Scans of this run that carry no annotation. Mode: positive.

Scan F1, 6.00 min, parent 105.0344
81.460	5
105.031	100

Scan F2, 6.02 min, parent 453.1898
137.095	3
149.069	3
167.068	3
187.109	3
195.096	3
201.128	4
230.093	4
234.081	3
251.216	3
295.076	7
299.029	4
320.187	3
333.070	3
433.299	3
436.304	7
451.159	4
451.292	3
453.185	100

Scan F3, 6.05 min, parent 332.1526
105.043	19
149.058	100
150.061	13
151.086	13
157.101	13
165.061	11
194.151	25
195.176	12
215.023	10
243.188	9
289.107	14
295.195	13
295.233	6
303.224	11
330.258	10
330.327	12

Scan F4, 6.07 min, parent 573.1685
155.104	5
163.080	8
179.152	7
219.176	9
221.046	5
227.126	7
233.065	6
233.085	7
365.061	5
365.132	64
366.136	10
367.173	6
369.193	6
395.245	6
397.145	7
400.117	5
553.352	6
573.164	100

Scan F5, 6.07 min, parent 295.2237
93.063	16
107.091	12
108.089	13
145.105	14
151.097	16
161.134	35
163.092	11
167.104	12
177.170	14
179.135	22
183.140	13
185.133	13
207.150	11
221.162	12
277.212	100
278.229	12
279.226	13
293.198	23

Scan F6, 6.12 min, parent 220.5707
105.037	57
110.979	17
160.989	8
161.132	7
162.798	12
163.037	23
163.080	100
164.079	10
215.015	8

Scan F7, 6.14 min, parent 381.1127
99.079	85
119.060	49
133.106	63
159.121	65
168.059	13
194.134	63
203.150	49
221.204	38
237.185	59
253.220	37
347.268	31
365.280	29
372.111	15
379.255	100

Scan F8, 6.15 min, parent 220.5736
105.018	23
105.036	79
105.119	4
163.073	100
179.001	13
214.973	10
215.020	5
218.080	15

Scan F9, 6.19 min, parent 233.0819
101.020	12
105.022	12
121.101	10
146.076	13
161.005	6
178.974	11
179.989	9
192.025	10
197.011	9
215.018	22
233.079	100

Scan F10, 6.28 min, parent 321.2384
151.075	24
151.100	11
165.115	18
205.071	17
270.281	24
299.081	20
303.189	12
303.214	14
305.245	18
318.188	19
319.152	17
319.217	100

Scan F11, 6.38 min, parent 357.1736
95.089	13
105.035	22
119.049	16
163.074	100
171.085	15
177.024	19
177.044	21
177.089	77
191.107	17
200.152	17
220.869	16
230.073	13
297.245	17
331.267	14
339.230	18
345.209	14
355.237	26
355.281	63

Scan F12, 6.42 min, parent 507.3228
121.055	1
133.088	4
149.061	3
157.093	1
165.097	2
177.116	4
209.125	2
221.134	3
279.189	2
327.172	2
333.181	2
346.166	2
381.171	2
407.197	1
421.217	2
493.315	2
505.313	5
507.328	100

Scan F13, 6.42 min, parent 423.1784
89.063	3
99.044	3
105.029	4
177.082	4
180.986	4
213.059	3
236.992	3
239.154	5
263.193	4
293.033	3
301.147	7
302.151	3
365.063	4
421.201	13
421.227	17
421.275	10
421.351	3
423.173	100

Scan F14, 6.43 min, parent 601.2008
169.101	2
177.089	3
207.092	3
231.093	2
233.082	5
250.057	2
261.110	9
305.234	2
307.214	3
319.208	3
320.121	2
363.170	2
365.132	30
366.137	5
381.089	6
581.324	2
598.464	3
601.202	100

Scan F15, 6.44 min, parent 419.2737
135.096	2
145.100	1
157.090	1
163.073	11
171.068	3
182.929	1
215.009	1
231.123	2
265.269	1
279.159	1
279.229	2
293.131	5
333.177	1
365.160	2
375.205	1
411.469	1
417.220	1
419.274	100

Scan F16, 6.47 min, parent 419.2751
105.035	5
127.151	4
133.086	12
149.062	5
163.045	6
163.074	59
184.185	5
207.041	4
221.091	8
257.040	6
273.149	5
279.911	5
301.135	5
326.177	5
359.294	5
398.881	5
401.202	5
419.277	100

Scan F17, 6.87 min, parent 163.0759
105.032	33
163.078	100

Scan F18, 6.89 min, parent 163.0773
105.037	17
105.954	3
163.076	100

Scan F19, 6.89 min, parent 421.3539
89.058	8
106.988	12
117.095	10
128.157	8
133.087	44
137.138	11
162.986	9
177.122	15
180.991	46
184.208	12
227.220	11
239.152	59
240.150	18
247.206	9
293.202	10
367.187	15
419.279	20
421.360	100

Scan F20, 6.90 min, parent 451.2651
111.079	2
131.038	3
160.121	2
166.064	3
203.181	2
217.197	3
281.212	2
303.223	3
350.188	2
395.196	2
396.134	2
416.051	3
428.237	2
433.338	2
435.373	4
449.240	6
449.286	5
451.269	100

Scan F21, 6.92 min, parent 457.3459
107.089	3
161.138	4
163.077	3
188.115	3
199.153	4
207.192	6
225.079	3
231.140	3
345.082	3
383.212	3
397.358	3
400.084	3
406.704	3
437.307	3
440.336	4
455.282	4
455.345	8
457.348	100

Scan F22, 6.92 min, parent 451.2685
109.099	13
133.079	15
187.078	12
233.096	13
239.175	11
339.312	13
341.332	16
380.207	17
399.299	12
405.335	27
410.344	11
435.348	15
436.371	19
448.342	14
449.206	16
449.254	13
449.289	14
451.268	100

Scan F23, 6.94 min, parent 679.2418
337.103	61
338.104	15
365.131	100
366.140	25
367.133	5
677.480	25

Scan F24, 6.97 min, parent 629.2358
243.095	3
254.102	2
261.108	22
262.108	4
287.086	3
293.201	2
325.203	5
326.198	3
327.193	2
337.096	4
338.105	3
409.119	11
410.115	3
410.143	3
507.189	7
508.189	3
627.396	3
629.230	100

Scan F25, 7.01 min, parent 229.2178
95.090	24
111.117	21
229.221	100

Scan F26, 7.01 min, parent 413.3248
125.045	3
133.103	2
177.173	2
189.139	4
206.886	3
233.093	2
241.193	2
243.223	2
252.185	2
279.232	2
383.356	2
393.358	2
395.314	2
395.339	3
396.370	3
411.293	5
411.363	7
413.327	100

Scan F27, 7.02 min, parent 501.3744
125.019	5
136.127	3
222.102	3
241.186	5
243.128	4
261.104	19
262.111	5
263.237	4
265.110	4
293.218	4
311.207	6
351.161	3
367.271	5
397.302	4
481.393	3
498.381	3
499.250	4
501.376	100

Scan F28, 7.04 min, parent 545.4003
97.062	3
117.072	4
117.092	4
156.094	2
175.114	2
205.099	3
233.083	5
245.126	3
268.042	3
273.189	2
337.106	35
338.091	3
339.112	2
355.295	4
367.189	2
382.203	2
501.308	2
545.406	100

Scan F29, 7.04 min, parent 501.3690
81.072	3
117.079	3
129.052	4
209.118	3
209.150	2
246.145	3
261.111	4
279.054	4
297.098	3
419.238	3
429.407	3
447.346	2
465.435	3
469.333	3
483.365	3
499.317	3
499.348	3
501.372	100

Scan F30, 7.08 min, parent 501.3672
94.060	2
119.029	3
154.090	6
173.110	3
233.066	2
261.108	5
275.191	2
314.228	2
324.146	3
358.253	2
371.257	3
482.304	3
482.377	5
483.386	3
484.388	2
499.323	4
499.363	6
501.374	100

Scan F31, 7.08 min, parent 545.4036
81.038	3
99.066	4
117.096	10
127.072	3
179.147	3
189.102	4
202.156	3
206.914	3
233.172	9
267.131	4
287.194	3
337.103	29
338.116	7
411.863	3
465.328	4
526.386	3
542.348	4
545.402	100

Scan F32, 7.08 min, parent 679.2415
337.103	41
338.109	11
365.136	100
366.138	23
367.136	4
677.400	4
677.471	18

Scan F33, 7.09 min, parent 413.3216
122.047	2
147.118	2
163.034	2
163.080	2
172.086	2
187.096	3
217.143	2
229.156	2
239.172	2
271.171	2
293.207	3
313.214	2
352.217	2
369.126	3
410.760	2
411.299	4
411.368	15
413.324	100

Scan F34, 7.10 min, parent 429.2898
95.087	30
145.104	32
172.075	37
179.074	94
197.084	33
225.074	100
226.081	66
241.191	30
243.087	93
281.142	87
299.143	79
355.206	57
356.218	29
393.343	30
411.351	52
412.362	27
427.299	42
427.330	74

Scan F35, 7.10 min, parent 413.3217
95.053	2
97.069	2
113.137	2
186.095	2
199.141	2
205.162	2
211.056	2
213.129	2
217.175	2
223.148	2
266.193	2
299.241	2
332.298	2
393.350	4
398.289	2
411.318	5
411.361	10
413.324	100

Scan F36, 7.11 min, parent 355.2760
93.066	12
115.062	14
140.084	8
151.079	9
176.995	13
179.064	14
182.090	10
197.103	13
225.066	10
225.183	8
230.140	13
235.150	12
253.146	11
297.259	8
314.221	9
338.311	11
338.414	9
355.281	100

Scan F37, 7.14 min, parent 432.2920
89.036	19
173.128	18
174.084	27
202.087	17
203.071	16
217.194	56
219.208	19
223.108	16
225.076	19
240.145	17
282.229	16
301.200	17
318.168	28
399.336	18
413.333	16
414.269	20
414.292	28
432.291	100

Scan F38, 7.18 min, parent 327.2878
93.075	8
111.103	10
111.125	9
119.091	9
121.109	8
123.121	7
141.100	7
161.132	7
169.171	8
181.167	5
203.186	8
249.255	6
256.183	6
269.126	15
309.276	7
325.118	6
325.199	100
325.273	34

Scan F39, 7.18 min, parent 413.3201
119.078	8
128.109	8
154.100	13
183.065	10
188.138	9
263.239	13
272.213	10
273.241	7
325.137	8
353.266	7
376.270	8
384.334	6
393.358	9
397.315	15
397.348	11
411.315	17
411.368	31
413.318	100

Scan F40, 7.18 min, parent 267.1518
95.087	15
111.072	16
149.137	20
201.941	4
203.096	15
207.189	15
226.044	6
231.098	17
249.138	13
267.155	100

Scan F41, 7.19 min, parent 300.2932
191.177	89
205.202	59
245.223	88
257.249	100
281.248	55
282.240	62
283.282	35

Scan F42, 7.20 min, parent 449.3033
117.112	4
173.092	4
175.145	6
230.157	3
239.158	7
261.119	4
387.322	6
388.208	4
394.303	5
415.303	5
431.335	4
433.368	6
435.364	5
447.235	5
447.268	12
447.299	8
447.383	3
449.305	100

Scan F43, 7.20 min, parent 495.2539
125.131	7
126.097	7
133.081	7
149.013	7
164.039	6
206.152	7
284.160	9
383.065	8
383.131	12
391.185	6
417.359	7
439.178	20
476.334	6
486.327	7
492.316	10
493.267	11
493.335	50
495.255	100

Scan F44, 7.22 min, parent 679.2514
337.054	5
337.108	51
338.112	7
365.136	100
366.137	20
677.483	23

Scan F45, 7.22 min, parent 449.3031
95.053	9
103.032	9
103.044	9
145.107	7
299.235	7
372.173	7
383.287	6
393.358	6
402.317	8
411.235	8
411.357	6
412.322	9
419.237	9
431.328	6
447.227	10
447.294	31
447.305	31
449.302	100

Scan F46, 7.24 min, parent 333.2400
149.059	96
150.055	5
183.083	8
225.082	4
243.134	6
310.901	6
331.221	12
333.237	100

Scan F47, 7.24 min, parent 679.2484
337.103	60
338.110	9
365.136	100
366.134	22
514.428	5
677.439	10
677.480	9

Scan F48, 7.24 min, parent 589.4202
84.998	1
116.101	2
133.074	1
185.143	1
233.083	2
253.151	2
261.105	3
298.250	2
309.208	2
317.177	2
337.094	1
338.117	2
393.356	3
411.359	14
412.372	3
586.467	2
587.390	1
589.422	100

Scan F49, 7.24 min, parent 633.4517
165.062	3
205.187	5
277.211	4
293.170	4
307.179	3
315.295	5
325.233	5
335.165	3
337.086	4
337.118	3
349.151	3
351.062	3
353.197	4
365.131	6
492.328	4
615.462	5
631.415	21
633.453	100

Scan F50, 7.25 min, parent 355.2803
222.058	9
233.067	6
252.206	15
331.296	13
332.299	5
338.088	3
353.279	13
353.384	9
355.283	100

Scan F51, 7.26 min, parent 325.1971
111.083	3
123.096	3
154.106	3
155.996	3
163.151	2
164.154	3
165.094	2
171.133	4
199.177	2
265.249	4
285.280	2
289.252	3
303.284	3
307.205	2
307.301	2
323.189	4
323.254	11
325.196	100

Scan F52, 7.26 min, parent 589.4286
153.123	3
185.131	3
194.183	3
195.063	3
238.240	3
255.146	3
366.141	3
393.350	3
397.229	3
411.313	6
411.366	12
412.362	5
494.425	3
587.257	4
587.299	4
587.365	3
587.397	4
589.424	100

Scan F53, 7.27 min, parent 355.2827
109.103	8
111.040	5
117.062	7
123.038	7
214.141	11
227.180	8
235.125	10
265.236	6
267.200	6
307.309	5
314.301	7
331.309	6
332.316	7
334.939	6
353.058	6
353.170	7
353.273	17
355.279	100

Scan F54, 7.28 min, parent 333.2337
149.059	24
219.209	1
239.227	3
266.208	4
316.122	3
317.097	1
331.069	2
331.206	7
333.235	100

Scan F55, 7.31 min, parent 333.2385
126.970	4
137.138	5
149.019	5
149.059	20
150.069	7
151.067	4
151.100	5
153.180	4
165.055	4
271.242	3
271.272	4
331.108	3
331.209	7
333.238	100

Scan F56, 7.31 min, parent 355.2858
145.089	7
159.112	7
165.094	8
173.119	7
222.057	6
225.062	8
227.199	6
265.253	14
302.221	5
309.317	5
330.332	6
331.249	5
331.302	15
337.295	7
350.322	6
353.215	13
353.239	24
355.282	100

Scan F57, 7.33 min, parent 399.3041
127.086	8
129.086	6
131.088	9
139.099	10
146.112	14
163.128	8
183.143	10
213.090	9
263.236	9
265.253	9
270.163	7
381.309	14
381.341	7
383.349	11
384.344	8
397.317	16
397.374	14
399.303	100

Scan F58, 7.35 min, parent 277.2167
117.070	11
190.082	16
235.191	3
277.214	100

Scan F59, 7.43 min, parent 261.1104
119.083	90
199.119	100

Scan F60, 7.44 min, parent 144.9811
121.942	25
121.965	38
144.979	100

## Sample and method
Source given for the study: environmental samples
Mass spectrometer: maXis
Study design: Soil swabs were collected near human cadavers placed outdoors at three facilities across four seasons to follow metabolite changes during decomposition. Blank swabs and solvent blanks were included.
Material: soil swab near human cadaver
Setting: temperate forest facility
Treatment: cadaver decomposition
Method: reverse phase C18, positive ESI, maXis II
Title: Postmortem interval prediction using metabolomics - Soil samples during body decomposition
